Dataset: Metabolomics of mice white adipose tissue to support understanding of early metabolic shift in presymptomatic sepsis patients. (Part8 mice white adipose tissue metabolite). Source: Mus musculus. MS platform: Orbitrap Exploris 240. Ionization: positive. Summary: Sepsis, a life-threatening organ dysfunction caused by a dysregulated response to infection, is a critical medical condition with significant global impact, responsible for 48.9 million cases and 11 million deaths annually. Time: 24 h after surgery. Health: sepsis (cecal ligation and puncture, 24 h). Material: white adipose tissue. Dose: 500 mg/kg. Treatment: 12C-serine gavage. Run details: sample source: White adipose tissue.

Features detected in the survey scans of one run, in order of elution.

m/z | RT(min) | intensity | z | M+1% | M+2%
543.340 | 9.24 | 1.2e5 | - | - | -
408.296 | 9.24 | 1.1e5 | - | - | -
415.210 | 9.26 | 3.3e5 | - | - | -
323.200 | 9.26 | 3.1e5 | - | - | -
637.468 | 9.26 | 3.0e5 | - | - | -
81.070 | 9.26 | 2.4e5 | - | - | -
788.149 | 9.26 | 1.6e5 | - | - | -
377.253 | 9.26 | 1.6e5 | - | - | -
226.217 | 9.26 | 1.3e5 | - | - | -
223.169 | 9.26 | 9.3e4 | - | - | -
144.066 | 9.26 | 8.5e4 | - | - | -
318.244 | 9.27 | 5.4e5 | - | - | -
579.404 | 9.27 | 4.9e5 | - | - | -
95.085 | 9.27 | 4.5e5 | - | - | -
574.449 | 9.27 | 4.5e5 | - | - | -
109.101 | 9.27 | 4.3e5 | - | - | -
301.218 | 9.27 | 4.1e5 | - | - | -
201.185 | 9.27 | 3.5e5 | - | - | -
306.264 | 9.27 | 3.1e5 | - | - | -
372.348 | 9.27 | 2.7e5 | - | - | -
332.262 | 9.27 | 2.4e5 | - | - | -
337.216 | 9.27 | 2.1e5 | - | - | -
394.352 | 9.27 | 1.8e5 | - | - | -
315.234 | 9.27 | 1.8e5 | - | - | -
375.146 | 9.27 | 1.8e5 | - | - | -
394.329 | 9.27 | 1.7e5 | - | - | -
341.210 | 9.27 | 1.5e5 | - | - | -
115.039 | 9.27 | 1.5e5 | - | - | -
321.148 | 9.27 | 1.4e5 | - | - | -
165.164 | 9.27 | 1.2e5 | - | - | -
85.101 | 9.27 | 1.2e5 | - | - | -
97.101 | 9.27 | 1.2e5 | - | - | -
237.149 | 9.28 | 2.3e5 | - | - | -
215.201 | 9.28 | 1.8e5 | - | - | -
317.248 | 9.28 | 1.8e5 | - | - | -
197.154 | 9.28 | 8.2e4 | - | - | -
503.205 | 9.29 | 4.1e5 | - | - | -
385.293 | 9.29 | 3.8e5 | - | - | -
233.190 | 9.29 | 3.8e5 | - | - | -
181.086 | 9.29 | 1.8e5 | - | - | -
645.466 | 9.30 | 1.6e5 | 2 | 68 | -
239.237 | 9.30 | 9.4e4 | - | - | -
257.247 | 9.31 | 1.4e5 | - | - | -
281.912 | 9.33 | 6.9e4 | - | - | -
214.217 | 9.34 | 1.9e5 | - | - | -
135.117 | 9.34 | 7.6e4 | - | - | -
531.258 | 9.35 | 6.0e5 | - | - | -
387.274 | 9.35 | 6.0e5 | 1 | 25 | -
429.319 | 9.35 | 5.8e5 | 1 | 21 | -
407.337 | 9.35 | 2.0e5 | - | - | -
637.970 | 9.35 | 1.6e5 | - | - | -
255.158 | 9.35 | 7.7e4 | - | - | -
199.133 | 9.35 | 7.2e4 | - | - | -
443.241 | 9.37 | 1.2e5 | - | - | -
295.226 | 9.37 | 9.1e4 | - | - | -
535.335 | 9.37 | 8.3e4 | - | - | -
109.065 | 9.37 | 8.1e4 | - | - | -
188.128 | 9.37 | 7.4e4 | - | - | -
355.284 | 9.38 | 1.9e5 | - | - | -
190.077 | 9.38 | 1.1e5 | - | - | -
139.112 | 9.38 | 7.6e4 | - | - | -
247.227 | 9.39 | 4.9e5 | - | - | -
623.453 | 9.39 | 1.6e5 | 2 | 75 | -
287.149 | 9.39 | 8.4e4 | - | - | -
197.154 | 9.39 | 8.4e4 | - | - | -
564.359 | 9.39 | 6.7e4 | - | - | -
395.276 | 9.40 | 1.6e5 | - | - | -
115.038 | 9.40 | 1.3e5 | - | - | -
144.066 | 9.40 | 1.1e5 | - | - | -
113.096 | 9.40 | 7.9e4 | - | - | -
144.983 | 9.40 | 7.9e4 | - | - | -
472.780 | 9.40 | 7.3e4 | - | - | -
253.216 | 9.41 | 2.0e5 | - | - | -
390.358 | 9.41 | 1.8e5 | - | - | -
329.280 | 9.41 | 1.5e5 | - | - | -
763.472 | 9.41 | 9.5e4 | 2 | 124 | -
235.206 | 9.41 | 9.4e4 | - | - | -
520.333 | 9.41 | 8.0e4 | - | - | -
135.102 | 9.41 | 7.3e4 | - | - | -
87.082 | 9.42 | 5.6e5 | - | - | -
397.271 | 9.42 | 4.3e5 | 1 | 28 | -
741.458 | 9.42 | 1.8e5 | 2 | 94 | -
402.339 | 9.42 | 1.1e5 | - | - | -
213.160 | 9.42 | 9.3e4 | - | - | -
600.698 | 9.42 | 8.4e4 | - | - | -
495.224 | 9.42 | 7.9e4 | - | - | -
70.065 | 9.42 | 7.6e4 | - | - | -
271.190 | 9.43 | 4.6e5 | - | - | -
293.172 | 9.43 | 2.6e5 | - | - | -
288.217 | 9.43 | 2.3e5 | - | - | -
615.957 | 9.43 | 1.9e5 | - | - | -
473.345 | 9.43 | 1.9e5 | - | - | -
413.251 | 9.43 | 1.7e5 | - | - | -
373.259 | 9.43 | 1.3e5 | - | - | -
175.090 | 9.43 | 9.3e4 | - | - | -
491.308 | 9.43 | 9.2e4 | - | - | -
163.075 | 9.43 | 8.4e4 | - | - | -
99.044 | 9.43 | 7.7e4 | - | - | -
193.143 | 9.43 | 7.5e4 | - | - | -
187.133 | 9.43 | 7.2e4 | - | - | -
